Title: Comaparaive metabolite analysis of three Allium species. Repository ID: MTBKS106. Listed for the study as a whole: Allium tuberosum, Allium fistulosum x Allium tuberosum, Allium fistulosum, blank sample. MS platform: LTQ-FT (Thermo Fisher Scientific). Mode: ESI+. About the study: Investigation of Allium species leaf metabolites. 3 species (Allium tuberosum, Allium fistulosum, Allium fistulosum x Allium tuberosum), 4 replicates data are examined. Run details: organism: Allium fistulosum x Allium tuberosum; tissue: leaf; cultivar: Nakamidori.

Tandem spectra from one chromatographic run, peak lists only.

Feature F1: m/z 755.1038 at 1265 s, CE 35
strong (>30%): 551.375 614.199 663.947
medium (5-30%): 308.193 430.093 444.154 486.849 528.424 552.400 570.747 581.288 620.982 633.677 654.898 672.874 692.652 701.417 729.436 730.141 731.012 737.222 739.597

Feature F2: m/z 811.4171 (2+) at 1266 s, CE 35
strong (>30%): 680.124 736.597
medium (5-30%): 666.057 681.036 722.648 737.452 788.133 793.197 794.106 1065.526 1164.536 1165.536 1221.560
weak (<5%): 308.221 727.625 728.438 789.087 802.061 994.500 1066.509 1166.542 1222.626

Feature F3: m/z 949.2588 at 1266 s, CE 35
strong (>30%): 768.881 786.633 809.500 874.836 930.976
medium (5-30%): 460.916 596.056 607.090 624.645 650.331 663.192 700.740 719.044 771.346 807.491 818.003 829.244 840.367 861.445 883.470 885.041 894.582

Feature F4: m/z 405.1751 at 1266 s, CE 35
strong (>30%): 243.125
weak (<5%): 225.188

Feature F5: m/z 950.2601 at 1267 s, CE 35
strong (>30%): 450.215 527.376 540.358 620.732 666.943 693.373 702.059 728.384 764.496 786.544 787.714 788.328 851.032 858.356 862.809 868.896 874.308 876.789 917.418 925.832 927.629 932.221

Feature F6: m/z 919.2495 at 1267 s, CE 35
strong (>30%): 448.982 515.106 549.265 756.761 807.267 874.985 901.082
medium (5-30%): 287.170 356.370 409.342 413.367 422.356 524.531 609.403 653.122 808.310 808.991 818.421 850.092 864.444 872.541 900.238

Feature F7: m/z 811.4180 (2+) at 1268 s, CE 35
strong (>30%): 680.092 736.641
medium (5-30%): 666.061 681.002 722.654 737.580 788.071 789.085 793.158 801.682 1164.497 1165.534 1221.586
weak (<5%): 308.327 666.965 723.541 793.856 994.464 1065.450 1066.610 1166.547 1222.777

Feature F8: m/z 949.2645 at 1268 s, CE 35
strong (>30%): 786.660 787.343 923.173 931.168 933.015
medium (5-30%): 313.033 321.325 337.420 449.159 491.264 501.274 529.226 557.168 625.144 683.296 750.910 768.855 811.332 853.511 863.101 912.090 930.144

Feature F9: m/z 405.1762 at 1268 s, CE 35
strong (>30%): 243.087
weak (<5%): 225.211

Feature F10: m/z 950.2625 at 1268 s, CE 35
strong (>30%): 329.185 450.139 466.247 492.032 568.988 625.369 650.124 689.191 692.891 769.129 787.897 853.626 882.816 925.312
medium (5-30%): 433.266 469.147 544.857 608.621 626.344 653.132 785.187 914.318

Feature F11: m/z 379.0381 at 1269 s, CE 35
strong (>30%): 310.007 311.003

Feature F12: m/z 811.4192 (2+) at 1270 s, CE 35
strong (>30%): 680.112 736.324 737.001 788.101 1164.556
medium (5-30%): 666.080 681.051 722.419 723.149 727.784 737.968 789.084 792.915 793.693 801.680 994.474 1065.484 1066.540 1165.574 1166.547 1221.522 1222.499

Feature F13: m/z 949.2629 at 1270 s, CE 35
strong (>30%): 786.506 787.228 867.435 882.346 919.248 920.141 930.608
medium (5-30%): 430.177 449.130 523.248 546.826 625.041 665.316 673.012 757.293 758.574 795.517 806.131 810.474 821.328 906.733 913.099

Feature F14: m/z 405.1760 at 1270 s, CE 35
strong (>30%): 243.136
medium (5-30%): 225.179

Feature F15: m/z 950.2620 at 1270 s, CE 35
strong (>30%): 650.175 787.356 788.165 848.829 895.097 910.759 920.483 932.102
medium (5-30%): 340.194 360.181 503.012 574.276 699.554 739.296 744.330 824.839 847.077 868.818 873.474 875.603 885.074 931.336

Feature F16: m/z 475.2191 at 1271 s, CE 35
strong (>30%): 209.157 227.166 429.078 431.185 456.443 457.105
medium (5-30%): 191.116 221.167 225.836 288.255 299.165 306.282 313.151 335.970 337.860 338.955 351.124 368.903 370.966 389.091 438.898 443.674

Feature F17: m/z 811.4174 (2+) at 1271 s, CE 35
strong (>30%): 679.903 680.520 736.395 737.055
medium (5-30%): 666.096 722.388 722.989 727.751 788.148 789.071 793.118 794.053 802.018 994.476 1065.504 1066.513 1164.555 1165.575 1221.579 1222.557
weak (<5%): 667.005 995.489

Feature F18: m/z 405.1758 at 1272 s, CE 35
strong (>30%): 243.193
medium (5-30%): 225.204 277.296 291.025 330.870 345.067 376.820 387.293
weak (<5%): 197.084 289.183 291.691 315.175 319.302 324.710 349.346 359.947 361.203 372.977 378.662 388.067 388.878

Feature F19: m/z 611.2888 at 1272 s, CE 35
strong (>30%): 397.242 398.195 448.210 449.194
medium (5-30%): 195.170 196.076 236.175 365.216 366.241 368.280 369.266 399.239 436.251 437.155 450.196 578.230 579.254 593.236
weak (<5%): 287.078 435.247 438.133 592.252

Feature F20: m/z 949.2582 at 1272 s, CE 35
strong (>30%): 501.079 579.062 606.924 644.441 677.453 724.898 786.387 787.322 799.388 803.537 809.545 825.244 848.049 860.912 861.864 867.377 889.961 904.355 912.071 930.351 931.040 933.841

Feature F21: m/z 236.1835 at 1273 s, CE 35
strong (>30%): 86.075 87.083 166.074
weak (<5%): 151.099

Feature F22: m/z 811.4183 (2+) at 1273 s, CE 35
strong (>30%): 680.114 736.352 737.061
medium (5-30%): 666.021 681.035 722.661 723.630 727.725 737.965 788.195 789.147 793.450 801.784 994.519 1065.481 1066.508 1164.459 1165.569 1166.692 1221.591 1222.557
weak (<5%): 728.697

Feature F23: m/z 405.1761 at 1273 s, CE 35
strong (>30%): 243.252
medium (5-30%): 290.932 330.831 363.779
weak (<5%): 130.114 282.842 286.984 291.977 331.779 340.756 361.015 373.068 387.176 396.169

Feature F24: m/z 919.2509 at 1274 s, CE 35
strong (>30%): 449.166 738.933 756.798 859.222 860.105 885.534 904.999
medium (5-30%): 309.219 329.198 431.037 511.540 577.183 577.972 690.278 713.156 799.533 800.837 805.508 807.520 818.522 887.350 901.156

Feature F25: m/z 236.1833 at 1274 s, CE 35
strong (>30%): 86.118 166.065
weak (<5%): 151.161

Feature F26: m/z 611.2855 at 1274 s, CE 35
strong (>30%): 397.188 398.257 448.189 449.202 578.246
medium (5-30%): 195.055 196.128 236.200 365.220 366.210 368.234 369.249 399.231 436.161 437.115 450.219 579.247 593.286
weak (<5%): 237.216 367.372 435.215 592.277

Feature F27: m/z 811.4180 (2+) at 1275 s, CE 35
strong (>30%): 679.854 680.608 736.365 737.069 788.170
medium (5-30%): 666.088 722.589 727.576 737.926 793.615 801.729 994.398 1065.510 1066.499 1164.533 1165.595 1221.476 1222.547
weak (<5%): 667.022 723.575 789.013 792.776

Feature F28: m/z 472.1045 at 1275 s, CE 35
strong (>30%): 348.104 350.101 380.068 382.086
medium (5-30%): 219.135 221.028 251.048 253.062 341.917 342.960 349.180 381.054 462.551
weak (<5%): 179.142 217.171 219.994 251.993 340.923 397.143 454.230

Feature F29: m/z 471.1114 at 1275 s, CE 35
strong (>30%): 348.157 349.152 381.079
medium (5-30%): 219.095 220.148 250.972 252.094 340.869 341.963 380.061
weak (<5%): 217.163 452.926 455.056

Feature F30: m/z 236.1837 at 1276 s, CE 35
strong (>30%): 86.093 87.088 166.163
weak (<5%): 151.099

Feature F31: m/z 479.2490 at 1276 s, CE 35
strong (>30%): 437.895 461.007
medium (5-30%): 177.187 195.162 213.138 224.903 248.947 317.032 323.027 336.837 347.192 355.331 398.062 407.189 416.509 435.187 442.184 443.056 443.781 455.682 462.018 467.668

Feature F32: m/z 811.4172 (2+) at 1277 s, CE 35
strong (>30%): 680.073 736.300 737.011
medium (5-30%): 666.040 681.093 722.701 737.961 787.839 788.587 793.490 801.593 994.468 1065.509 1066.503 1164.527 1165.568 1166.563 1221.599 1222.534
weak (<5%): 666.930 727.377 728.164

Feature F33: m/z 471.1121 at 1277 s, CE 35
strong (>30%): 349.146 381.221
medium (5-30%): 219.078 220.040 251.016 252.138 340.896 341.963 348.145 380.200
weak (<5%): 396.095

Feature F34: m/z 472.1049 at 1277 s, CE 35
strong (>30%): 348.101 350.121
medium (5-30%): 219.060 251.042 252.980 342.953 349.166 380.118 381.253 382.218
weak (<5%): 179.057 221.047 342.059

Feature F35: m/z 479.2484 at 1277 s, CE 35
strong (>30%): 437.889 461.219
medium (5-30%): 177.227 211.173 270.084 281.309 297.064 299.043 316.977 347.279 379.134 382.652 389.294 398.251 403.917 407.417 433.123 439.858 443.153 459.828 469.819 470.450

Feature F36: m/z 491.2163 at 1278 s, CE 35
strong (>30%): 225.176 243.110
medium (5-30%): 447.106 473.155
weak (<5%): 207.153 329.109 405.190 455.167 472.261

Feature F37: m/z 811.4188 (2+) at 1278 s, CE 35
strong (>30%): 736.586
medium (5-30%): 666.017 679.808 680.541 722.558 737.530 787.858 788.574 793.249 801.725 1065.496 1164.473 1165.568 1221.563
weak (<5%): 723.565 728.030 793.897 794.542 994.417 1066.497 1166.609 1222.537

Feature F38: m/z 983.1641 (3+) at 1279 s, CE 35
strong (>30%): 546.449 928.362 928.973 1062.104 1091.454 1387.885
medium (5-30%): 496.428 624.419 724.081 801.883 824.321 919.620 925.392 1092.532 1162.161 1344.447 1345.537 1388.784 1500.633 1501.717 1855.888 1856.961

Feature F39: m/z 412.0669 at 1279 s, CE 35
strong (>30%): 283.022
medium (5-30%): 177.057 209.006 337.027
weak (<5%): 137.034 265.912 305.992 344.019

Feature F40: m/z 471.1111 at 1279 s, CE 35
strong (>30%): 349.097
medium (5-30%): 220.059 341.797 348.089 381.114
weak (<5%): 219.080 251.163 252.095 340.750 380.058 424.750

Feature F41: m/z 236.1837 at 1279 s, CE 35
strong (>30%): 86.079 87.061 166.156
weak (<5%): 151.072

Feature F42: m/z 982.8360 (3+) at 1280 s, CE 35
strong (>30%): 928.425 1091.486 1387.841 1855.845
medium (5-30%): 496.297 546.298 596.341 624.443 723.825 753.411 802.027 824.356 919.595 925.486 929.094 1061.969 1092.419 1097.559 1101.438 1344.485 1500.569 1856.768

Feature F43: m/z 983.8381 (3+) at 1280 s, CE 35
strong (>30%): 928.671 1091.509 1387.605 1388.357
medium (5-30%): 496.311 546.518 624.277 723.975 753.408 801.925 824.405 825.503 919.630 929.531 1062.194 1092.548 1162.128 1344.579 1500.646 1501.682 1855.783 1856.825

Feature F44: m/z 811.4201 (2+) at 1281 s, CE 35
strong (>30%): 679.814 680.494 736.324 737.035 788.110
medium (5-30%): 666.100 666.995 681.487 722.638 727.797 789.114 793.606 801.721 994.460 1065.536 1066.524 1164.499 1165.541 1166.543 1221.568 1222.601
weak (<5%): 308.224

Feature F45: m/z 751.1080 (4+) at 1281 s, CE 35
strong (>30%): 551.258 828.782 829.504 887.325 950.540 1001.030 1001.633
medium (5-30%): 444.392 542.471 551.919 570.828 614.209 663.753 664.593 801.005 878.427 922.282 941.765 951.539 992.290 1000.335 1227.394

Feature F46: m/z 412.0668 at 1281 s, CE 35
strong (>30%): 282.946
medium (5-30%): 137.009 177.054 208.947 337.045
weak (<5%): 266.010 306.225

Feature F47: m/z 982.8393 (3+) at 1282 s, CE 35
strong (>30%): 928.555 1387.775
medium (5-30%): 496.297 546.313 624.350 723.919 753.279 802.021 824.432 919.568 1062.004 1091.553 1092.557 1161.961 1344.653 1500.603 1855.849 1856.883
weak (<5%): 923.809 925.585 1098.187 1501.577

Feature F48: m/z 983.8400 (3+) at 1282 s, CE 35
strong (>30%): 928.725 1091.495 1388.288
medium (5-30%): 496.288 546.286 547.052 724.124 801.849 802.545 824.448 919.654 925.698 929.617 1061.944 1062.705 1092.568 1344.556 1387.555 1500.585 1501.719 1855.862 1856.866

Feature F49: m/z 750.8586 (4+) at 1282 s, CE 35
strong (>30%): 551.395 614.466 663.947 828.850 829.605 887.309 951.063 1000.305 1001.292
medium (5-30%): 421.178 570.624 733.585 800.561 828.216 878.874 921.841 941.618 950.133 992.216 1145.437 1227.512 1228.600

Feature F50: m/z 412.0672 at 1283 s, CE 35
strong (>30%): 282.989
medium (5-30%): 177.126 209.026 306.105 337.073
weak (<5%): 136.941 265.881

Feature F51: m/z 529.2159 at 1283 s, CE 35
strong (>30%): 512.163

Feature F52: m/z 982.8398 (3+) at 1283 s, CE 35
strong (>30%): 928.562 1061.992 1091.469 1387.592 1388.245
medium (5-30%): 496.401 546.364 624.329 753.369 801.891 824.450 919.577 923.569 1092.484 1097.562 1101.521 1226.184 1344.475 1401.510 1500.546 1855.832 1856.803

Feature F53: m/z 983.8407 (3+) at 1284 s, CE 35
strong (>30%): 928.679 1091.562 1388.368
medium (5-30%): 546.469 624.426 724.079 753.357 801.907 802.693 824.432 919.749 929.563 1061.904 1062.566 1092.565 1097.715 1344.552 1345.527 1387.609 1500.626 1855.846 1856.851

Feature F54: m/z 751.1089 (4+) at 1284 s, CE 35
strong (>30%): 551.428 828.781 829.633 950.343 951.162 1000.424 1001.339
medium (5-30%): 444.301 570.825 614.266 663.900 664.746 800.530 878.489 887.363 921.879 922.713 941.368 991.773 992.543 1145.507 1227.464

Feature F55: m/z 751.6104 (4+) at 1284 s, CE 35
strong (>30%): 551.375 663.860 828.822 829.618 887.401 950.370 951.194 1000.714 1001.401
medium (5-30%): 444.365 570.793 614.370 623.299 701.523 722.541 800.546 830.406 878.294 879.114 992.173 1002.248 1227.521

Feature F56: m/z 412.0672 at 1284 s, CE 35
strong (>30%): 283.028
medium (5-30%): 177.033 208.970 336.999
weak (<5%): 136.924 265.814 306.051 394.053

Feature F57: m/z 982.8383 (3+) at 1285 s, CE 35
strong (>30%): 928.540 1091.424 1387.805
medium (5-30%): 496.388 546.512 624.432 723.769 801.891 824.426 919.553 925.408 1062.073 1092.553 1097.686 1344.561 1500.580 1855.712 1856.905
weak (<5%): 603.015 1053.418 1101.516 1345.666

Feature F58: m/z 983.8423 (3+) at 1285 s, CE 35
strong (>30%): 546.408 824.346 928.454 929.162 1062.355 1091.524 1387.930 1388.679
medium (5-30%): 496.146 624.331 724.024 802.052 825.543 919.613 1092.548 1162.316 1344.607 1345.667 1500.764 1501.740 1855.796 1856.841

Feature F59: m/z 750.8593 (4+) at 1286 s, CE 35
strong (>30%): 551.378 829.102 950.658 1001.352
medium (5-30%): 444.253 570.868 614.382 663.695 668.020 800.763 828.263 830.061 878.567 887.307 888.256 922.283 941.720 943.607 951.589 991.844 1000.371 1227.451

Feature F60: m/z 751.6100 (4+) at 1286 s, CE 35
strong (>30%): 551.436 828.790 829.633 950.668 1001.250
medium (5-30%): 421.283 444.296 570.877 614.379 663.863 800.632 878.306 879.214 887.317 888.302 922.716 942.280 951.646 992.236 1000.412 1002.158 1227.401

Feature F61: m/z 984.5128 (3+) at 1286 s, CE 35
strong (>30%): 929.267 930.118 1389.059 1389.728
medium (5-30%): 496.240 546.884 724.378 802.236 824.312 825.382 920.434 1062.732 1063.344 1063.970 1091.425 1092.447 1093.542 1345.628 1501.560 1502.641 1857.854 1858.874

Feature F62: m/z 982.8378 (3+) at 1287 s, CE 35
strong (>30%): 928.572 1091.524 1387.800 1855.768
medium (5-30%): 496.381 546.389 624.502 723.936 753.478 801.926 824.420 919.692 925.323 1061.854 1062.591 1101.453 1161.993 1344.438 1500.525 1856.779
weak (<5%): 1097.541 1345.426

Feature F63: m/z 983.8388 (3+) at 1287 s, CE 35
strong (>30%): 928.428 929.052 1091.484 1387.993
medium (5-30%): 496.356 546.495 624.551 724.125 801.942 802.547 824.478 825.461 919.650 1062.266 1092.514 1344.516 1345.709 1388.810 1500.576 1501.644 1855.882 1856.937
